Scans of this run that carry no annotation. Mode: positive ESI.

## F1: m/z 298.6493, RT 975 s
111.0414	46
129.1114	8
149.1469	70
171.1735	5
175.0843	29
209.0474	6
211.1104	4
212.1551	28
213.0025	9
237.1777	24
239.0218	76
252.0531	22
252.8342	27
263.1157	51
266.8019	14
270.2731	56
279.1551	61
280.1298	100
281.1933	84
282.2041	10

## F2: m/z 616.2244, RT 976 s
177.0866	8
219.1367	5
221.0332	5
253.3053	6
267.2385	8
271.0583	5
281.2486	81
282.3332	9
283.2950	18
297.3001	4
309.2448	53
310.2289	16
311.2727	15
316.1674	5
323.2546	4
327.1121	6
357.0056	12
371.2743	5
415.2118	100
416.2222	17
417.2372	5
553.3743	5
579.9229	4
596.5869	16
597.3281	96
598.2909	45
599.3328	23
614.4793	4

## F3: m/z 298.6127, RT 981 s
100.1010	34
101.0529	32
107.0804	7
109.1137	13
110.1149	29
133.1158	40
134.1162	31
139.0160	6
175.1471	24
176.9270	16
186.1155	33
186.8345	17
195.0531	21
219.0212	32
219.2492	23
224.0530	20
239.1468	46
243.1449	12
253.1309	60
254.3041	11
261.2015	50
264.0275	100
264.1774	48
279.1244	67
279.3016	65
280.1773	27
281.0209	12
282.2079	16

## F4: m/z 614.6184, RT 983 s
177.0843	7
221.1296	6
264.9734	6
270.9582	5
281.2371	18
283.1867	7
307.2996	5
309.2681	54
310.2578	10
314.9539	6
355.0439	11
356.0409	9
357.0614	15
358.0429	30
359.0188	5
361.2092	5
371.1529	6
415.2089	100
416.1808	17
509.4270	5
553.2966	5
577.4124	22
578.3993	6
595.3900	14
596.3201	10
596.7145	14
597.3383	99
598.2564	23

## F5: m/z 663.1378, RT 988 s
232.9306	4
233.1498	4
334.9608	3
336.1933	4
340.8031	4
348.0508	6
348.9405	4
385.9157	6
387.1608	4
413.9608	3
489.3118	9
495.2051	32
496.2186	22
505.3563	4
548.0024	4
548.2766	5
551.2431	100
551.9369	6
552.2598	21
598.7987	6
607.3167	77
608.3204	24
635.4442	7
637.3688	5
647.4045	5
651.1522	10
651.5584	7
661.4863	5

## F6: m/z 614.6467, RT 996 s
221.0846	4
271.2385	4
281.2289	12
283.2279	6
309.2650	39
310.3039	12
311.2849	5
314.9503	6
315.2840	4
327.1777	7
355.0052	5
356.0171	18
357.0002	20
357.9945	12
359.0273	6
371.1898	6
415.2031	100
416.1492	6
416.3364	5
467.3470	6
577.4270	21
578.4183	6
595.4547	5
596.4136	6
597.3403	80
598.0873	11
598.4723	14
607.4911	4

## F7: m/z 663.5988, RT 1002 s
495.2558	32
496.2688	16
497.3123	4
543.3250	7
551.2711	81
552.3037	22
553.4142	3
607.3207	100
608.2617	30
651.3786	4

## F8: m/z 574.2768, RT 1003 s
255.2263	17
259.2351	6
267.2126	3
269.2639	13
276.3160	5
280.2985	5
281.2416	48
282.2916	11
283.2960	100
284.2895	17
301.1822	13
372.2229	3
376.3384	3
538.5248	13
539.4377	8
554.6407	4
555.4148	31
556.1338	9
556.5176	39
557.2897	47
557.4966	9

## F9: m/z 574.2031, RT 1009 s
255.2522	17
267.2840	5
269.2429	14
281.2661	24
282.2493	5
283.2767	100
284.2238	18
302.2308	3
323.2943	4
415.1904	4
554.4049	4
554.8862	4
555.3157	27
556.3969	20
556.5807	5
557.2900	64
557.5042	7
558.4092	7

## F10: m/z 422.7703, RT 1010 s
134.1037	9
148.1328	12
239.0805	9
296.1877	4
322.2496	8
323.2618	3
336.2622	100
337.2686	31
350.3151	8
351.3349	7
364.3624	5
377.2574	3
405.3004	32
406.3009	5
407.2935	13

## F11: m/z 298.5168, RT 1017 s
158.1115	3
172.9547	4
175.1713	24
179.1780	22
190.9898	6
194.9587	11
206.8645	5
225.9281	14
243.1150	10
251.0848	10
253.1779	21
256.2405	74
261.1727	30
263.1794	45
264.0848	29
278.1829	22
279.1941	100
280.2704	5
281.0216	21
281.2853	8

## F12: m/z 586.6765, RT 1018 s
474.2998	64
475.2839	31
476.2813	8
530.3230	100
531.3156	33
532.3547	4

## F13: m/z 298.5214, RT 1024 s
125.0471	29
133.1154	19
135.1783	19
163.8040	27
177.0216	51
178.1466	37
180.1015	27
182.1781	31
189.0840	12
196.0843	27
209.1562	32
217.0953	81
256.2088	15
260.8166	45
261.1256	21
263.1972	44
268.2095	27
270.2408	21
279.2333	48
280.1213	100
280.9633	13
281.2632	66

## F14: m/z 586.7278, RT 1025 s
281.2888	21
282.2925	3
283.2775	20
371.2395	14
372.2092	14
459.2309	4
473.2479	3
474.3136	65
475.3388	27
476.2666	5
530.3053	100
531.2971	30
532.4164	4
567.3620	6
568.3310	12
569.0577	4
569.3976	8
570.3331	6

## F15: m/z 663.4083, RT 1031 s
489.3168	3
495.2530	26
496.2679	14
543.4380	5
551.2708	83
552.2524	33
607.3119	100
608.2926	23

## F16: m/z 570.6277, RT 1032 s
177.0901	7
222.1658	3
271.2322	6
283.2361	6
307.3161	3
309.0799	3
315.1977	5
327.1973	4
353.1628	3
359.0923	3
371.2063	100
372.2063	18
551.4632	4
552.3040	7
553.3385	79
554.3787	24
555.2263	5
561.3494	4

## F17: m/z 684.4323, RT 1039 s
268.9679	5
285.0211	4
325.0155	7
355.0313	26
356.0553	5
358.9417	7
360.0074	4
360.9554	3
429.0280	100
430.0363	28
431.0353	8

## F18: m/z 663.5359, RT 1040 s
495.2392	29
496.2340	20
497.2823	3
543.3960	5
551.3018	96
552.2469	37
607.2789	100
608.2891	35

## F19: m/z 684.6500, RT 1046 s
268.9306	4
284.9653	4
324.9203	6
326.9164	4
355.0648	22
356.0264	7
358.9359	5
360.3290	5
429.0216	100
430.0266	33
431.0453	14

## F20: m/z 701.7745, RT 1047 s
233.1411	73
234.0683	39
291.0468	31
309.1654	31
348.3900	34
349.0739	37
354.9756	54
371.0782	100
417.2525	39
429.0509	47
444.3045	31
445.0944	48
445.4736	30
465.2556	65
503.2059	62
511.8258	34
518.2843	32
540.7683	32
541.2543	36
588.3344	59
589.5631	38
621.4133	50
627.3193	47
674.4323	46
683.4542	62
683.6462	49
684.3666	31
689.8192	46

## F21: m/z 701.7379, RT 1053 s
206.8676	50
233.0555	88
234.1300	37
256.2399	40
291.1189	39
367.2389	45
415.4593	42
429.0259	35
445.0757	36
445.7907	47
446.1912	67
447.0325	46
458.4936	34
475.3684	51
483.2953	34
487.2640	39
541.2869	77
570.3967	34
572.4010	38
573.4539	48
588.3199	100
598.3048	58
637.3644	35
666.4368	34
683.3200	66
684.3762	57
685.2452	36
689.0864	51

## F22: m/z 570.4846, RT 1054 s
177.1240	5
265.1174	4
283.1120	9
284.1322	4
315.1660	3
327.1730	4
371.1914	100
372.1901	10
383.1783	4
425.2937	5
551.1597	4
552.3279	8
553.3414	68
554.2789	17
555.3344	5
560.8102	3

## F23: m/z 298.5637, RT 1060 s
133.1468	24
141.0536	16
158.2013	51
158.9276	27
161.0841	17
184.1373	18
189.0287	41
209.2097	30
210.1155	17
219.2346	49
241.2026	61
250.9331	60
252.8138	67
253.2146	23
256.8966	13
263.1914	18
265.2093	21
272.0838	30
279.2758	40
279.8986	88
280.1934	25
280.9965	85
292.7413	100

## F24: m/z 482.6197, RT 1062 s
283.1414	48
284.1407	9
464.4193	5
465.3234	100
466.3393	22

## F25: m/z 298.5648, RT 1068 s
113.0660	77
149.1468	66
154.0843	43
183.2092	52
186.9290	38
209.1444	74
217.1781	29
234.1471	76
237.1279	80
241.2714	32
251.0211	74
252.8385	53
256.0843	32
274.8087	35
275.0950	27
275.7164	26
275.8742	26
276.7503	33
278.8345	29
279.3395	100
280.1325	48
281.0525	31
289.1194	25
294.2407	38

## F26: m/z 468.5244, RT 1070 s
177.1529	10
185.0037	7
228.9117	6
265.2746	6
283.1181	75
299.2231	8
299.7496	5
327.2592	7
328.2877	8
329.1948	7
334.2644	5
335.1879	6
337.1620	22
339.1732	12
376.1603	6
376.7728	6
387.0931	6
391.2613	6
405.2372	5
427.2863	6
433.2784	9
446.2107	6
449.3761	40
450.0002	7
450.3298	18
450.6760	12
451.3224	100
452.2132	26

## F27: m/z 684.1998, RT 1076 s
268.9473	3
270.9692	4
324.9717	4
326.9549	3
355.0399	31
356.0516	9
357.2231	4
358.9050	6
361.4201	4
367.1345	4
383.2242	5
393.4840	3
429.0306	97
430.0759	29
434.9917	3
526.9287	3
641.4059	3
641.9611	3
643.5030	3
648.4808	5
648.7026	8
649.5866	6
664.4261	5
665.4737	7
665.9827	3
666.6395	100
667.6171	46
668.3105	9

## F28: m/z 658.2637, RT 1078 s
307.1796	4
309.2105	11
353.0685	6
371.0890	9
377.2949	4
431.2284	6
443.1974	6
459.2097	40
460.2261	13
464.2044	6
490.7639	4
544.2531	8
544.5166	4
545.1472	6
559.6705	4
610.4297	6
611.4154	6
612.5743	8
613.3521	8
615.4144	7
617.4849	4
632.3896	6
634.6285	4
639.2844	18
639.6720	7
640.3087	100
641.3532	62
642.3339	10

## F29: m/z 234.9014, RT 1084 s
111.1112	5
119.1483	4
121.0956	4
123.1000	8
133.0949	5
135.1373	4
145.1510	5
147.1300	7
157.1422	9
159.0758	6
161.1067	14
163.0915	4
173.1121	50
174.1045	5
175.0967	100
176.1098	9
187.0586	10
189.1350	23
191.0809	4
199.1532	11
205.1073	4
215.1307	63
216.1413	8
217.1425	38

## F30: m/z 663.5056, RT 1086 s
336.2150	6
337.2318	6
397.0543	5
481.3912	5
495.1859	26
495.3731	5
496.2697	17
523.5508	5
534.8805	4
543.2842	18
544.3565	5
549.2927	18
551.2618	82
552.1997	27
552.3651	8
553.3710	5
579.4283	4
607.3051	100
608.3125	35
615.8466	5
620.7301	5
623.2413	6
644.1807	7
644.8781	7
645.4450	13
645.9798	5
646.4116	7
660.7037	5

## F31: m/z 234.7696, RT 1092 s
135.1272	3
145.0913	4
147.1230	8
157.0996	9
161.0562	6
163.0753	7
173.1033	64
174.0829	8
175.0947	100
176.1348	12
177.1049	4
187.1490	9
189.1240	8
191.1517	8
199.1249	8
215.0629	54
217.1479	14

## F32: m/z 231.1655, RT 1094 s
109.0664	5
116.0184	12
119.1549	5
121.1046	10
123.0736	28
135.0805	56
140.8413	5
145.1180	15
157.0814	13
159.0731	11
161.0489	12
163.0522	7
172.0847	14
175.0813	8
183.1467	5
185.1363	25
186.8713	7
188.0666	13
189.1598	16
195.0656	7
198.0748	8
201.0378	9
203.0875	10
206.9281	13
207.1878	8
211.7769	8
213.1595	100

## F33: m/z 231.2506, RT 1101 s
103.0371	7
121.1330	28
134.0844	8
135.0964	86
140.9922	17
155.1613	36
159.0131	15
161.0261	50
161.1665	12
163.0211	32
170.0224	24
171.0958	20
171.9948	9
173.1362	33
175.2048	35
179.1158	8
181.1120	19
185.1621	48
185.9994	9
188.0646	14
189.1323	50
198.2085	7
201.0927	20
202.0216	7
203.0649	51
211.0843	16
212.2407	19
213.0838	100

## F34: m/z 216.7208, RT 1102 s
135.1460	7
156.9282	6
157.9592	7
159.0211	11
172.9633	100
173.8644	7
174.1194	12
182.0531	8
187.1322	69
195.9907	10
198.9620	18
200.8755	22
201.0842	8

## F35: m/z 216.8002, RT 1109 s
109.1467	14
145.0844	11
155.8949	5
157.0924	30
159.1122	12
170.9382	10
173.0027	61
174.0691	13
175.0806	21
175.9279	28
187.0976	39
192.9282	6
197.0719	24
197.1705	7
197.9591	6
198.9282	16
199.1664	8
200.9189	100

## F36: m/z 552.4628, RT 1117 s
359.8911	9
361.8795	100
362.8888	8
389.1469	6
462.7706	7
474.9731	13
475.4872	8
480.5055	6
488.9165	8
490.7212	11
491.1357	14
492.2684	10
492.6649	19
493.1274	11
493.7089	10
494.0064	10
494.4055	10
495.9749	9
496.7769	9
499.1362	10
504.8766	8
523.0098	8
523.5508	11
523.8314	10
530.8342	7
535.7331	7
536.0667	6
550.6895	7

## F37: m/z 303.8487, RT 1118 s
242.1302	4
244.1049	3
274.7634	3
278.7842	12
280.7723	100
281.2640	5
281.7304	13
282.0630	9
286.1389	5

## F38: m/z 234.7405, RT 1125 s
119.0658	3
123.0858	4
145.1770	4
147.1091	3
149.0438	3
157.1190	8
159.1268	3
161.0589	3
173.1077	53
174.0585	6
175.1052	100
176.0916	13
187.1232	19
189.0803	11
190.1385	4
191.0918	6
215.1333	68
216.1779	8
217.0982	15

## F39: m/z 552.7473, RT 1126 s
361.8665	100
362.8915	20
471.6582	8
477.6515	10
489.8474	9
490.9538	12
491.5386	31
491.8123	19
492.1149	16
492.3988	11
492.6748	11
493.0225	17
493.4025	9
494.2602	19
495.3764	21
498.1622	9
501.5190	9
504.6615	15
507.6683	11
511.2526	11
522.7777	8
523.0133	18
523.4785	15
523.8912	13
524.3232	16
534.0126	9
534.7119	12
542.8160	11

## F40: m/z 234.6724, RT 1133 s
121.0637	4
123.1303	4
145.1156	4
157.1217	8
159.0884	5
161.1031	3
173.0985	59
174.0029	4
175.1146	100
176.1358	9
187.1166	10
189.1501	10
191.1722	6
215.1179	53
216.1545	6
217.1107	5

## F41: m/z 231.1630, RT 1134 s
123.0741	18
129.0604	9
135.1009	46
141.0787	13
143.0295	12
145.1474	12
159.0070	11
161.1203	21
163.0776	19
170.1690	11
170.8343	9
172.8091	10
173.1295	17
174.0990	10
175.0579	17
180.0846	10
181.0997	16
185.0093	30
185.2358	19
187.0751	20
187.9974	9
189.1363	41
195.0560	9
201.1240	15
203.1340	36
203.8978	7
207.0217	10
213.0867	100

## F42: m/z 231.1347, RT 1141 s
107.0147	9
109.1370	20
121.1073	29
123.0926	24
135.0538	100
136.1350	16
140.9896	11
145.0661	10
161.1264	46
163.0617	10
165.0843	9
171.0448	34
172.9964	17
175.0957	43
181.0862	14
185.1304	44
185.9971	14
188.0774	31
189.0663	76
195.0749	11
198.1678	23
201.0254	12
201.9539	16
203.1805	56
213.1422	74
213.8381	13
216.8663	13
228.9532	10

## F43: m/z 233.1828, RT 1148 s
121.0420	5
123.1060	5
135.0637	15
145.1283	9
157.1088	11
159.1321	4
161.1131	7
163.1068	8
171.1996	5
173.0836	70
175.1116	100
177.1374	3
185.0608	8
187.1554	17
189.0847	10
191.0284	4
197.9825	3
203.0729	9
213.1025	31
215.1076	49

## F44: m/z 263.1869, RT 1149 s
143.0480	12
145.1006	11
147.0858	6
159.0919	6
161.0550	9
163.0823	7
169.0855	10
171.0973	12
173.0110	6
175.1522	6
177.1012	8
181.1854	7
185.0972	7
186.9679	8
189.0645	28
199.1633	41
201.1429	10
203.1653	10
207.0312	16
209.1084	7
215.1260	6
217.0870	17
217.2140	6
227.1007	58
228.1086	8
235.1211	6
243.1547	6
245.0859	100

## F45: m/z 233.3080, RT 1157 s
121.1055	5
135.1271	12
145.1021	6
147.1268	4
157.1079	11
159.0595	6
161.1065	10
171.0558	7
173.0716	54
175.1255	100
180.0555	3
185.1149	7
187.1060	19
189.0963	14
190.0792	4
191.0934	4
195.0872	5
203.1192	4
213.0869	27
214.0909	4
215.1143	45

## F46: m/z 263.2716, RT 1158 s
109.1105	14
119.1486	8
123.0528	20
143.0707	7
147.0437	14
157.0805	13
158.9571	8
159.1696	8
171.1107	9
173.0768	11
175.0967	13
177.0929	12
181.1261	14
185.1059	12
187.0301	14
189.0864	24
195.0731	18
199.1559	48
207.0736	12
209.0709	11
215.1912	9
217.1144	27
227.1284	73
233.9794	8
235.1101	7
243.2532	8
244.7902	14
245.1054	100

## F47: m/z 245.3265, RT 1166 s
119.0739	12
120.0740	18
123.1386	16
124.9874	7
143.1808	10
147.0190	13
148.9954	15
156.9699	9
157.1809	28
159.0966	25
164.9667	11
171.0135	23
173.1584	16
175.1405	15
176.0534	10
177.1711	7
185.1240	40
187.0521	13
189.0286	32
190.9783	8
199.1066	59
201.0994	43
203.0887	30
203.9234	8
209.1725	18
217.1596	53
227.1011	100
228.7735	7

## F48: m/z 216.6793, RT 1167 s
129.0521	9
140.9693	66
144.0837	12
145.0489	5
157.0558	100
161.2096	11
173.0235	64
175.0840	16
185.0192	22
187.1790	63
189.0529	19
197.1514	60
198.0523	9
199.8318	9
200.1201	20
201.1461	24
213.9236	5

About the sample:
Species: Fungi
Instrument: amaZon X
Study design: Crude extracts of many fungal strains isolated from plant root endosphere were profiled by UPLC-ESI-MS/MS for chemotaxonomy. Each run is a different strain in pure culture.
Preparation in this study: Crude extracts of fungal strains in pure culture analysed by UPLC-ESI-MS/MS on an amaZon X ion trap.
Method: UPLC-ESI-MS/MS, amaZon X
Setting: root endosphere isolate
Material: crude extract of pure fungal culture
Title: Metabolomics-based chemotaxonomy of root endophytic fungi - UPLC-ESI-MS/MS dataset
